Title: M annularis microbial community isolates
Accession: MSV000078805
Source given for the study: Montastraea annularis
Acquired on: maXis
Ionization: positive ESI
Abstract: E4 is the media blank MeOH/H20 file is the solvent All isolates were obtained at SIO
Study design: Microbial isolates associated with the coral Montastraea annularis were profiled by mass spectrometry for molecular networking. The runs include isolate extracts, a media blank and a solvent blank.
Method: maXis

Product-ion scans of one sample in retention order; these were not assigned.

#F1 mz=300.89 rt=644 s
{"peakList": {"301.24": 100,"301.21": 52,"301.14": 88,"299.16": 62,"298.35": 64,"280.91": 67,"232.91": 53,"212.23": 79,"190.99": 98,"162.91": 62}}

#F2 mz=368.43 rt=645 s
{"peakList": {"368.42": 100,"368.33": 36,"366.37": 25,"303.89": 25,"302.91": 29,"301.21": 21,"263.09": 36,"245.41": 34,"184.89": 30,"124.90": 29}}

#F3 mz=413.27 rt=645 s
{"peakList": {"413.33": 100,"413.26": 60,"388.31": 36,"370.27": 43,"368.23": 29,"354.16": 40,"277.92": 29,"277.03": 32,"262.87": 38,"209.02": 48}}

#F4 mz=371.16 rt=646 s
{"peakList": {"371.17": 81,"369.43": 24,"368.43": 100,"329.20": 22,"323.80": 22,"300.88": 26,"284.89": 30,"227.96": 23,"222.90": 26,"135.05": 26}}

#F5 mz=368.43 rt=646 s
{"peakList": {"368.46": 47,"368.43": 100,"368.28": 31,"324.16": 49,"302.89": 30,"301.26": 36,"290.49": 31,"256.90": 40,"158.97": 33,"145.58": 45}}

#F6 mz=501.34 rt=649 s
{"peakList": {"501.38": 52,"501.34": 91,"498.32": 48,"388.85": 37,"380.76": 41,"366.95": 41,"322.87": 62,"304.85": 42,"300.89": 37,"226.95": 100}}

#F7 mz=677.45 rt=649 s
{"peakList": {"677.45": 100,"656.48": 33,"642.42": 40,"622.39": 33,"513.24": 29,"422.81": 46,"406.84": 31,"362.84": 33,"338.15": 38,"293.21": 40}}

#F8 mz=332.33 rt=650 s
{"peakList": {"332.33": 100,"329.25": 22,"309.20": 15,"287.33": 26,"265.96": 18,"197.98": 25,"184.89": 20,"158.96": 15,"129.99": 36,"98.52": 20}}

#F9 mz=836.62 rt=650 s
{"peakList": {"836.61": 100,"759.67": 34,"758.37": 31,"697.73": 33,"661.31": 34,"455.31": 31,"430.92": 37,"362.93": 31,"345.22": 41,"226.96": 55}}

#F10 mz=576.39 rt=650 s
{"peakList": {"576.39": 54,"573.39": 100,"552.38": 35,"547.24": 37,"488.82": 35,"371.87": 56,"371.17": 57,"312.88": 35,"301.21": 38,"158.96": 76}}

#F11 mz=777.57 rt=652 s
{"peakList": {"777.57": 100,"687.27": 38,"682.65": 38,"643.10": 34,"551.78": 35,"493.29": 41,"379.86": 40,"252.66": 40,"193.21": 39,"184.89": 44}}

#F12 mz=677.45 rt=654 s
{"peakList": {"677.48": 57,"677.44": 100,"619.40": 59,"617.76": 51,"596.77": 54,"567.84": 49,"517.78": 56,"514.25": 48,"433.67": 86,"307.16": 52}}

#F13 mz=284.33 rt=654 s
{"peakList": {"284.33": 100,"282.23": 51,"243.14": 35,"239.20": 45,"226.12": 39,"222.91": 41,"218.93": 45,"216.92": 44,"210.12": 35,"134.10": 44}}

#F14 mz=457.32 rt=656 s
{"peakList": {"457.32": 100,"455.33": 45,"454.28": 33,"422.82": 30,"397.77": 42,"362.84": 34,"320.87": 40,"301.72": 27,"252.88": 27,"216.92": 27}}

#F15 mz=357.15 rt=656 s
{"peakList": {"357.15": 100,"355.42": 28,"355.29": 53,"331.87": 43,"313.17": 25,"288.93": 33,"240.92": 37,"226.99": 38,"218.93": 24,"158.96": 24}}

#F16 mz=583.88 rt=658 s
{"peakList": {"444.87": 66,"422.84": 70,"365.82": 63,"362.93": 63,"359.58": 78,"329.25": 79,"311.93": 66,"263.92": 79,"240.93": 75,"226.96": 100}}

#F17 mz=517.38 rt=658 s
{"peakList": {"517.37": 65,"515.36": 100,"455.85": 30,"422.83": 24,"351.12": 27,"322.87": 34,"242.92": 32,"175.98": 25,"175.04": 28,"112.64": 33}}

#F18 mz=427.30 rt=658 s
{"peakList": {"427.31": 41,"425.29": 28,"384.57": 19,"360.85": 25,"314.83": 17,"281.20": 18,"226.95": 100,"195.10": 20,"158.96": 36,"109.71": 18}}

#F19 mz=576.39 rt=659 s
{"peakList": {"549.82": 71,"540.35": 69,"487.36": 74,"438.86": 77,"438.78": 85,"348.89": 76,"255.95": 100,"234.91": 84,"222.91": 90,"185.12": 84}}

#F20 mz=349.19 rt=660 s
{"peakList": {"349.24": 55,"349.19": 100,"349.11": 35,"347.23": 58,"346.23": 25,"306.26": 13,"300.88": 37,"253.91": 22,"216.92": 22,"201.77": 36}}

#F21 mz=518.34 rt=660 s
{"peakList": {"518.34": 100,"516.35": 37,"515.36": 45,"453.17": 46,"451.83": 33,"395.24": 34,"357.15": 41,"274.90": 35,"209.56": 32,"202.60": 42}}

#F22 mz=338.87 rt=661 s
{"peakList": {"339.21": 60,"339.18": 52,"336.97": 51,"301.16": 52,"294.88": 51,"290.91": 64,"270.98": 100,"270.33": 57,"184.89": 73,"135.00": 63}}

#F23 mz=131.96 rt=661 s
{"peakList": {"130.32": 14,"130.16": 100,"121.97": 41,"117.03": 21,"112.02": 27,"111.36": 7,"107.06": 20,"103.95": 16,"99.51": 17,"98.85": 24}}

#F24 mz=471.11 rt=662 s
{"peakList": {"471.37": 31,"471.33": 100,"471.11": 62,"469.35": 32,"469.25": 56,"468.44": 30,"450.17": 38,"265.96": 60,"226.96": 35,"172.12": 52}}

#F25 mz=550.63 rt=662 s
{"peakList": {"550.64": 100,"547.34": 44,"535.46": 39,"509.40": 40,"483.78": 45,"454.84": 39,"329.24": 46,"303.88": 48,"156.99": 42,"109.07": 41}}

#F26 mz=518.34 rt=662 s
{"peakList": {"518.34": 76,"515.35": 77,"482.26": 40,"459.18": 34,"430.80": 37,"375.83": 39,"318.86": 33,"271.28": 34,"226.95": 100,"187.90": 37}}

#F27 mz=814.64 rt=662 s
{"peakList": {"765.88": 23,"694.25": 21,"667.05": 22,"636.81": 30,"511.89": 28,"419.84": 23,"216.99": 22,"185.07": 22,"184.08": 100,"182.02": 22}}

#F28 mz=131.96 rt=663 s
{"peakList": {"130.16": 100,"124.97": 22,"121.97": 21,"118.07": 23,"112.47": 14,"105.95": 12,"103.95": 20}}

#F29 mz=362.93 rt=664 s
{"peakList": {"362.69": 24,"360.32": 22,"300.89": 53,"284.30": 20,"284.21": 22,"282.89": 23,"226.95": 100,"158.96": 50,"129.45": 23,"126.05": 25}}

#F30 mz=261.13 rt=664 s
{"peakList": {"261.14": 100,"259.13": 26,"259.10": 17,"248.13": 23,"242.15": 21,"219.09": 19,"212.95": 24,"149.02": 14,"132.99": 19,"132.52": 17}}
